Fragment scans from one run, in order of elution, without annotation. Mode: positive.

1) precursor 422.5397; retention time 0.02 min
149.0123: 100 | 131.0020: 67 | 167.0229: 37 | 309.9445: 12 | 393.9662: 12

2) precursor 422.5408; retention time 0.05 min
149.0122: 100 | 131.0016: 80 | 167.0233: 38 | 98.9752: 19 | 112.9893: 14 | 287.9506: 9 | 189.0099: 8

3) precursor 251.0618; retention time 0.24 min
157.0344: 100 | 119.0177: 94 | 175.0456: 70 | 161.0296: 53 | 145.0343: 53 | 101.0075: 53 | 223.0676: 41 | 137.0292: 41 | 139.0243: 37 | 143.0192: 37 | 133.0339: 32 | 251.0605: 31 | 241.0784: 20 | 205.0568: 20 | 158.0377: 17 | 127.0231: 16 | 147.0139: 15 | 120.0193: 15 | 121.0160: 14 | 163.0448: 13 | 103.0064: 13 | 115.0231: 11

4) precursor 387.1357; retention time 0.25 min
205.0683: 100 | 387.1355: 79 | 223.0664: 35 | 122.9240: 29 | 241.0780: 24 | 202.0617: 17 | 265.0761: 16 | 279.0936: 14 | 175.0463: 14 | 157.0352: 12 | 206.8863: 9 | 206.0703: 8 | 224.0689: 7 | 225.0661: 6 | 119.0190: 5

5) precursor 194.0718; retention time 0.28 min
119.0186: 100 | 101.0077: 53 | 157.0350: 51 | 161.0293: 40 | 143.0184: 38 | 175.0458: 34 | 137.0290: 33 | 133.0355: 32 | 145.0347: 29 | 131.0181: 29 | 115.0237: 18 | 120.0205: 17 | 149.0312: 17 | 139.0243: 17 | 127.0249: 16 | 121.0151: 15 | 112.0368: 14 | 151.0448: 12 | 169.0356: 11 | 163.0439: 10 | 173.0311: 10 | 158.0360: 10

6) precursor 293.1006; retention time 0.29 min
202.0609: 100 | 129.0309: 31 | 156.0370: 28 | 138.0359: 19 | 193.0555: 15 | 171.0426: 14 | 120.0253: 13 | 239.0447: 11 | 165.0426: 10 | 150.0364: 10 | 141.0311: 8 | 111.0205: 7 | 147.0315: 7 | 98.9742: 6 | 119.0171: 6 | 162.0365: 6 | 257.0559: 5 | 221.0345: 5 | 134.0230: 5 | 184.0500: 5 | 203.0628: 4 | 148.0385: 4

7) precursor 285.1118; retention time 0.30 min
194.0719: 100 | 223.0671: 25 | 148.0474: 17 | 185.0660: 16 | 195.0716: 15 | 241.0782: 13 | 133.0419: 13 | 163.0527: 12 | 124.0367: 10 | 157.0355: 9 | 205.0563: 9 | 139.0423: 9 | 175.0455: 9 | 142.0472: 9 | 157.0522: 8 | 161.0297: 8 | 154.0471: 7 | 119.0181: 7 | 143.0196: 6 | 111.0283: 6 | 176.0603: 5 | 145.0385: 5

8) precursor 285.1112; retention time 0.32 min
194.0714: 100 | 223.0673: 26 | 185.0663: 21 | 195.0712: 18 | 241.0780: 16 | 133.0420: 15 | 124.0363: 14 | 175.0463: 13 | 148.0471: 13 | 157.0343: 11 | 163.0532: 11 | 202.0601: 10 | 119.0186: 9 | 157.0515: 9 | 142.0461: 8 | 130.0430: 8 | 161.0294: 8 | 139.0420: 8 | 205.0544: 7 | 126.0347: 7 | 176.0601: 7 | 143.0188: 6

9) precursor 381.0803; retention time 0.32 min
202.0605: 100 | 156.0363: 13 | 194.0705: 13 | 193.0561: 9 | 381.0809: 8 | 223.0672: 5 | 171.0422: 4 | 239.0438: 4 | 165.0424: 4

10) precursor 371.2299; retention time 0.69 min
197.1296: 100 | 371.2316: 69 | 130.0856: 68 | 147.1115: 52 | 86.0948: 42 | 84.0799: 39 | 129.1020: 30 | 129.0668: 26 | 84.0430: 13 | 198.1299: 12 | 207.0457: 11 | 205.0573: 10 | 179.0295: 10 | 169.1322: 8 | 239.0507: 7 | 131.0894: 6 | 177.0369: 6 | 206.0430: 6 | 151.0392: 6 | 211.0612: 5 | 237.0261: 5 | 231.0735: 5

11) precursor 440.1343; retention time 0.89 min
150.0549: 100 | 254.1034: 11 | 151.0575: 11 | 288.0862: 11 | 204.0412: 9 | 124.0884: 7 | 108.0443: 6

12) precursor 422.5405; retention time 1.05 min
131.0019: 100 | 149.0118: 71 | 167.0226: 47 | 136.0750: 26 | 221.0355: 17 | 193.0535: 15 | 234.0665: 14 | 216.0578: 14 | 209.0828: 13

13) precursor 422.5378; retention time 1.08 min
149.0130: 100 | 131.0012: 70 | 167.0237: 61 | 221.0364: 18 | 132.0027: 17 | 413.9782: 16 | 98.9758: 15

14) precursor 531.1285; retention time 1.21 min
145.0606: 100 | 195.0119: 46 | 264.0313: 40 | 207.0123: 11 | 179.0164: 8 | 236.0415: 7 | 130.0486: 6 | 160.0059: 6 | 196.0142: 6 | 265.0366: 5

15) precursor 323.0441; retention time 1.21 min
164.9839: 100 | 148.9895: 26 | 261.0427: 15 | 205.0166: 13 | 120.0818: 12 | 206.9949: 12 | 146.9726: 10 | 177.0189: 9 | 203.0007: 8 | 161.0253: 7 | 134.9746: 7 | 149.0143: 7 | 150.9673: 7 | 116.9614: 7 | 131.0005: 6 | 233.0448: 6 | 159.0065: 6 | 162.9937: 5 | 158.9750: 5 | 229.0187: 5 | 187.0062: 5 | 203.0289: 5

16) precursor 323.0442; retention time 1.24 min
164.9848: 100 | 148.9882: 24 | 177.0188: 14 | 205.0165: 12 | 187.0063: 11 | 206.9947: 11 | 116.9619: 10 | 159.0096: 9 | 134.9723: 9 | 231.0317: 9 | 261.0434: 7 | 150.9681: 7 | 132.9581: 6 | 149.0118: 6 | 162.9937: 6 | 146.9708: 5 | 233.0343: 5 | 145.0870: 5 | 158.9719: 4 | 147.0106: 4 | 203.0001: 4

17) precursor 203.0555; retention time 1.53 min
123.0432: 100 | 93.0197: 26 | 131.0009: 21 | 149.0112: 15 | 136.0290: 15 | 112.0278: 14 | 167.0222: 14 | 197.0134: 13 | 117.0195: 13 | 137.0610: 10 | 179.0020: 9 | 124.0460: 9 | 110.9743: 7 | 160.9908: 7 | 105.0330: 7 | 119.0491: 6 | 129.0212: 6 | 98.9735: 5 | 108.0164: 5 | 112.9902: 5 | 84.0140: 5 | 145.0327: 5

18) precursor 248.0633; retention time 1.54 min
123.0432: 100 | 136.0286: 25 | 239.0229: 25 | 149.0110: 18 | 131.0014: 17 | 166.0409: 16 | 221.0131: 13 | 215.0245: 12 | 137.0617: 9 | 117.0208: 8 | 147.0420: 7 | 124.0465: 7 | 197.0149: 7 | 193.0045: 6 | 167.0220: 6 | 108.0158: 6 | 203.0043: 6 | 165.0534: 5 | 119.0475: 5 | 203.0259: 5 | 115.0219: 5 | 179.0038: 5

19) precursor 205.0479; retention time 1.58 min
123.0435: 100 | 117.0202: 28 | 93.0199: 25 | 110.9752: 20 | 146.9949: 18 | 128.9863: 17 | 124.0447: 16 | 193.0011: 15 | 108.0143: 14 | 165.0062: 12 | 99.0206: 10 | 167.0238: 10 | 115.0217: 9 | 103.0065: 9 | 91.0529: 8 | 197.0109: 8 | 112.0259: 8 | 156.9810: 7 | 203.0264: 7 | 129.0202: 6 | 149.0127: 6 | 147.0428: 6

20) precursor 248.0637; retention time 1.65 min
123.0433: 100 | 136.0282: 29 | 149.0123: 28 | 239.0210: 20 | 167.0222: 17 | 131.0014: 16 | 166.0388: 15 | 221.0132: 12 | 165.0537: 11 | 193.0030: 11 | 197.0118: 10 | 124.0483: 10 | 215.0234: 8 | 117.0173: 8 | 137.0590: 7 | 157.0354: 7 | 108.0143: 6 | 145.0365: 6 | 174.9904: 5 | 128.9830: 5 | 85.0272: 5 | 123.0200: 4

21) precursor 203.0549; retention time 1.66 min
123.0431: 100 | 149.0129: 21 | 131.0014: 21 | 93.0191: 20 | 117.0205: 16 | 112.0271: 14 | 197.0121: 12 | 167.0228: 10 | 137.0583: 9 | 124.0460: 9 | 179.0026: 9 | 108.0143: 8 | 136.0273: 8 | 95.0462: 8 | 110.9753: 7 | 98.9736: 6 | 121.0346: 6 | 124.0297: 5 | 112.9898: 5 | 84.0144: 5 | 115.0224: 5 | 119.0493: 5

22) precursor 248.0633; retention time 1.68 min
123.0439: 100 | 149.0125: 28 | 131.0010: 27 | 239.0235: 19 | 167.0231: 15 | 136.0285: 13 | 166.0379: 12 | 221.0173: 12 | 145.0322: 9 | 157.0429: 8 | 117.0190: 8 | 203.0018: 7 | 137.0597: 7 | 108.0141: 7 | 112.0257: 6 | 203.0182: 6 | 128.9841: 6 | 95.0488: 6 | 112.9904: 6 | 124.0318: 5 | 184.9941: 5 | 174.9917: 5

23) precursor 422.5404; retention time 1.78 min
149.0116: 100 | 131.0005: 89 | 167.0221: 63 | 221.0342: 49 | 277.0580: 49 | 203.0248: 29 | 239.0465: 25 | 249.0741: 21 | 331.9519: 19 | 112.9912: 16 | 415.9690: 16 | 150.0158: 14 | 395.9645: 14 | 393.9765: 13

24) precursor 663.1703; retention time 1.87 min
145.0607: 100 | 622.0294: 28 | 264.0334: 24 | 660.1711: 17 | 195.0113: 13 | 211.0713: 10 | 393.0769: 8 | 585.1382: 8 | 236.0384: 7 | 199.0719: 7 | 274.1035: 7 | 223.0709: 6 | 146.0652: 6 | 661.1742: 5 | 339.0671: 5 | 609.1386: 4 | 468.1087: 4 | 130.0486: 4

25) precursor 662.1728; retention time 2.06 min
145.0609: 100 | 660.1722: 21 | 264.0332: 19 | 211.0722: 15 | 195.0116: 10 | 585.1387: 10 | 274.1039: 8 | 146.0638: 7 | 199.0732: 7 | 622.0258: 7 | 393.0749: 6 | 468.1104: 6 | 531.1320: 5 | 236.0393: 5

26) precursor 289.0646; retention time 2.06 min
163.0397: 100 | 149.0124: 36 | 135.0440: 27 | 131.0007: 26 | 164.0431: 13 | 167.0241: 11 | 145.0297: 10 | 189.0072: 7 | 158.0940: 7 | 117.0331: 6 | 203.0190: 6 | 263.0428: 6 | 143.0003: 5 | 215.0240: 5 | 219.0159: 5 | 161.0141: 4 | 134.9955: 4 | 124.9894: 4 | 139.0377: 4 | 89.0388: 4 | 170.9985: 4 | 123.0444: 4

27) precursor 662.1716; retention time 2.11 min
145.0606: 100 | 264.0333: 21 | 660.1697: 21 | 211.0717: 16 | 195.0114: 11 | 585.1381: 10 | 274.1038: 8 | 393.0746: 7 | 146.0635: 7 | 199.0715: 6 | 468.1071: 6 | 236.0382: 5

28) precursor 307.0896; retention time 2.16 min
158.0613: 100 | 130.0656: 53 | 163.0386: 50 | 175.0870: 49 | 157.0764: 48 | 149.0119: 34 | 132.0433: 31 | 131.0014: 23 | 167.0236: 20 | 135.0450: 17 | 305.1579: 14 | 203.0822: 10 | 145.0288: 9 | 161.0128: 8 | 195.0206: 8 | 177.0095: 7 | 159.0607: 7 | 146.0611: 7 | 164.0447: 7 | 243.0722: 7 | 201.0661: 7 | 100.9932: 7

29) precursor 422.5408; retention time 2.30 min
149.0122: 100 | 167.0218: 56 | 163.0401: 55 | 131.0007: 51 | 295.0598: 21 | 251.0711: 18 | 165.0221: 17 | 231.0136: 16 | 209.1536: 16 | 413.9818: 15 | 183.0272: 13 | 233.0388: 13 | 121.1043: 13

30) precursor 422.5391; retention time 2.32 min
149.0117: 100 | 131.0010: 61 | 167.0235: 53 | 295.0610: 30 | 221.0355: 25 | 269.0794: 21 | 165.0192: 20 | 203.0236: 18 | 163.0399: 18

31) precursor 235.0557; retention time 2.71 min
147.0439: 100 | 119.0485: 49 | 91.0526: 34 | 131.0006: 31 | 149.0105: 28 | 98.9750: 15 | 143.0004: 15 | 161.0132: 14 | 167.0231: 13 | 134.9970: 13 | 129.0708: 8 | 120.0526: 8 | 189.0080: 7 | 179.0204: 7 | 164.9843: 7 | 148.0480: 6 | 92.0571: 5 | 103.0533: 5 | 116.9882: 4 | 207.0201: 4 | 124.9880: 4

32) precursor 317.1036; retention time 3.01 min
165.0551: 100 | 123.0435: 38 | 147.0442: 29 | 166.0599: 15 | 86.0954: 10 | 207.0628: 9 | 156.1392: 8 | 119.0459: 8 | 189.0080: 8 | 228.0656: 7 | 161.0564: 6 | 137.0621: 6 | 157.1363: 6 | 149.0612: 5 | 171.0525: 5 | 124.0480: 5 | 195.0699: 5 | 105.0354: 5 | 135.1159: 5

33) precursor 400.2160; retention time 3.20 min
241.1263: 100 | 167.1064: 23 | 156.1391: 15 | 121.1005: 12 | 242.1286: 12 | 192.0701: 11 | 191.1428: 7 | 142.1221: 7 | 197.0996: 6 | 174.0565: 6 | 146.0648: 5 | 147.1178: 5 | 223.1159: 5 | 199.1094: 4 | 225.1597: 4 | 123.0444: 4 | 163.1452: 4

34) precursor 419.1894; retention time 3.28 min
419.1888: 100 | 149.0130: 5 | 270.0763: 5 | 230.1383: 5 | 188.0716: 4 | 123.1159: 4 | 131.0007: 4 | 321.1214: 4 | 123.0444: 4 | 156.1361: 4 | 165.0571: 4 | 417.1781: 3 | 417.2766: 3 | 417.1364: 3

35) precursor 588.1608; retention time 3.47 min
304.0713: 100 | 317.0846: 97 | 238.0497: 44 | 349.0605: 43 | 275.0925: 40 | 107.0481: 38 | 331.0498: 34 | 219.0188: 32 | 333.0496: 24 | 177.0075: 19 | 158.9974: 18 | 351.0628: 18 | 169.0500: 17 | 203.0238: 16 | 247.0570: 16 | 297.0732: 15 | 373.0597: 13 | 276.0953: 13 | 73.0279: 10 | 313.0383: 10 | 305.0766: 9 | 115.0367: 8

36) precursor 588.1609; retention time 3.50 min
317.0859: 100 | 304.0723: 56 | 359.1717: 51 | 585.2221: 30 | 297.0714: 27 | 200.1416: 27 | 275.0914: 26 | 349.0576: 24 | 262.1209: 24 | 107.0479: 22 | 256.1461: 21 | 213.1241: 21 | 238.0484: 19 | 219.0198: 19 | 284.1460: 16 | 335.0941: 14 | 459.1324: 12 | 158.9965: 11 | 203.0211: 11 | 351.0609: 11 | 318.0847: 10 | 373.0584: 10

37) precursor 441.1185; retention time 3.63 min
107.0483: 100 | 108.0516: 37 | 169.0500: 28 | 276.0965: 25 | 170.0529: 14 | 149.0612: 11 | 150.0644: 9 | 354.1056: 7 | 277.0996: 6 | 275.0942: 6 | 181.0504: 5 | 151.0377: 4 | 202.1068: 4 | 236.0603: 4 | 182.0533: 4 | 248.0627: 4

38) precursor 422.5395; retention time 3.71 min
149.0119: 100 | 131.0014: 91 | 167.0235: 46 | 393.9791: 18 | 112.9899: 17 | 221.0342: 15 | 123.0460: 12 | 116.9846: 11 | 136.0762: 11 | 273.0689: 11

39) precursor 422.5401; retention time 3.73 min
149.0112: 100 | 131.0019: 99 | 167.0224: 67 | 275.0807: 51 | 223.0952: 49 | 257.1889: 36 | 136.0747: 30 | 202.1104: 29 | 112.9912: 26 | 331.1098: 23 | 257.0690: 22 | 276.0798: 21 | 351.9596: 20 | 231.0914: 20 | 221.0348: 19 | 415.9740: 18 | 213.0801: 18 | 210.1147: 16 | 239.0580: 16 | 168.0258: 15

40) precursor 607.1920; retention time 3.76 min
165.0552: 100 | 317.1034: 74 | 273.1240: 39 | 170.0970: 22 | 123.0435: 15 | 318.1065: 12 | 166.0583: 10 | 299.1013: 7 | 214.0889: 7 | 274.1278: 7 | 207.0640: 5 | 144.0799: 4 | 229.1348: 4

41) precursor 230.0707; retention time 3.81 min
123.0433: 100 | 197.0134: 26 | 215.0226: 19 | 179.0024: 18 | 221.0139: 16 | 124.0468: 11 | 165.0549: 9 | 137.0592: 8 | 203.0035: 7 | 160.9902: 6

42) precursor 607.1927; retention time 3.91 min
165.0547: 100 | 317.1031: 82 | 273.1234: 15 | 318.1076: 15 | 123.0433: 13 | 166.0579: 9 | 170.0982: 9 | 195.0663: 4

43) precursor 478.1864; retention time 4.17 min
165.0551: 100 | 317.1023: 43 | 123.0434: 11 | 166.0589: 9 | 188.1067: 8 | 207.0660: 7 | 318.1072: 5 | 149.0127: 5 | 147.0454: 4 | 170.0961: 4

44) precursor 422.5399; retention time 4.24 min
167.0213: 100 | 149.0110: 89 | 131.0017: 76 | 145.0492: 17 | 98.9722: 17 | 168.9789: 15 | 393.9762: 15 | 112.9894: 14 | 84.0805: 13

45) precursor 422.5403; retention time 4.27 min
149.0132: 100 | 131.0019: 75 | 167.0237: 59 | 133.0643: 23 | 202.1077: 16 | 373.9717: 14 | 112.9905: 14 | 413.9736: 13 | 185.0147: 12 | 274.9341: 11 | 223.0492: 11 | 393.9680: 11 | 221.0314: 10 | 98.9691: 10 | 377.0259: 10

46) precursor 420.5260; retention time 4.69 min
149.0118: 100 | 131.0007: 90 | 167.0224: 33 | 119.0481: 26 | 112.9907: 16 | 393.9653: 10 | 221.0372: 10 | 333.9576: 9

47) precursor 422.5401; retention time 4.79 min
149.0113: 100 | 131.0018: 80 | 167.0237: 64 | 98.9736: 24 | 112.9924: 20 | 223.0489: 17 | 239.0483: 15 | 393.9689: 12 | 171.0196: 12 | 413.9765: 12 | 100.9898: 11

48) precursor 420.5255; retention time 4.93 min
149.0118: 100 | 167.0233: 59 | 131.0009: 46 | 116.9864: 22 | 393.9690: 20 | 223.0532: 16 | 257.0588: 11 | 202.1083: 10 | 134.9967: 9

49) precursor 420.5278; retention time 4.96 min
149.0129: 100 | 167.0222: 74 | 131.0009: 68 | 116.9850: 18 | 98.9756: 15 | 112.9904: 14 | 393.9707: 13 | 239.0443: 12 | 191.0249: 12 | 168.0015: 11 | 140.9833: 10 | 119.0002: 10 | 151.0093: 10 | 299.9885: 10

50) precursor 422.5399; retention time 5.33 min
149.0120: 100 | 131.0009: 61 | 167.0219: 31 | 98.9758: 17 | 112.9869: 12 | 205.0377: 12 | 100.9897: 11 | 133.0615: 10 | 393.9709: 10 | 119.0005: 10 | 331.9525: 9 | 171.0175: 9

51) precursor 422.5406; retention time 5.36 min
149.0131: 100 | 131.0012: 87 | 167.0228: 71 | 98.9741: 18 | 331.9578: 15 | 118.9992: 15 | 239.0448: 11

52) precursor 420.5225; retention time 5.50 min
149.0120: 100 | 131.0025: 91 | 167.0228: 73 | 98.9744: 22 | 118.9995: 20 | 393.9746: 18 | 239.0489: 16 | 112.9876: 14 | 191.0226: 13

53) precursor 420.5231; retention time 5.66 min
149.0128: 100 | 131.0018: 72 | 167.0229: 58 | 393.9739: 24 | 221.0341: 20 | 257.0571: 19 | 98.9732: 19 | 119.0016: 18 | 239.0412: 13 | 331.9610: 12 | 112.9913: 12

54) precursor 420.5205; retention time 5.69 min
149.0122: 100 | 131.0009: 71 | 167.0233: 48 | 98.9724: 17 | 239.0446: 15 | 112.9895: 13

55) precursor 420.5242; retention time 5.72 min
149.0103: 100 | 131.0000: 68 | 167.0213: 31 | 393.9742: 15 | 112.9909: 12 | 221.0315: 12 | 239.0458: 11

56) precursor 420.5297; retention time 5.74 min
149.0118: 100 | 131.0008: 73 | 167.0228: 44 | 239.0418: 17 | 98.9746: 14 | 189.0076: 13 | 415.9779: 12

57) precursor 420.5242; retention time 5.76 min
131.0013: 100 | 149.0126: 85 | 167.0238: 47 | 112.9892: 22 | 98.9753: 18

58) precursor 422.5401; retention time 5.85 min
149.0122: 100 | 131.0005: 74 | 167.0223: 62 | 259.0120: 18 | 185.0360: 16 | 413.9761: 15 | 331.9534: 14 | 169.0185: 14 | 351.9661: 13

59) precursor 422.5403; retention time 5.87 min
149.0125: 100 | 131.0010: 86 | 167.0244: 59 | 135.0034: 14 | 265.0627: 11 | 276.9906: 11

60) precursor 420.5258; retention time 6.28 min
131.0003: 100 | 149.0122: 93 | 167.0229: 72 | 239.0483: 15 | 109.0987: 14 | 98.9752: 13

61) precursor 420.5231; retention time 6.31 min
149.0127: 100 | 131.0021: 83 | 167.0229: 68 | 112.9901: 26 | 185.0114: 20 | 98.9721: 17

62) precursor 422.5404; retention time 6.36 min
131.0021: 100 | 167.0229: 71 | 149.0120: 71 | 112.9902: 26 | 239.0453: 16 | 119.0019: 14

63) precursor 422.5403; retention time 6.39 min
149.0125: 100 | 131.0008: 56 | 167.0209: 38 | 257.0567: 16

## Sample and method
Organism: Malus domestica
Mass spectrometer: maXis
Run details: method: maXis Impact HD, C18, positive; material: apple cider; strain: Newtown Pippin; extract: ethanol-water (9:1)
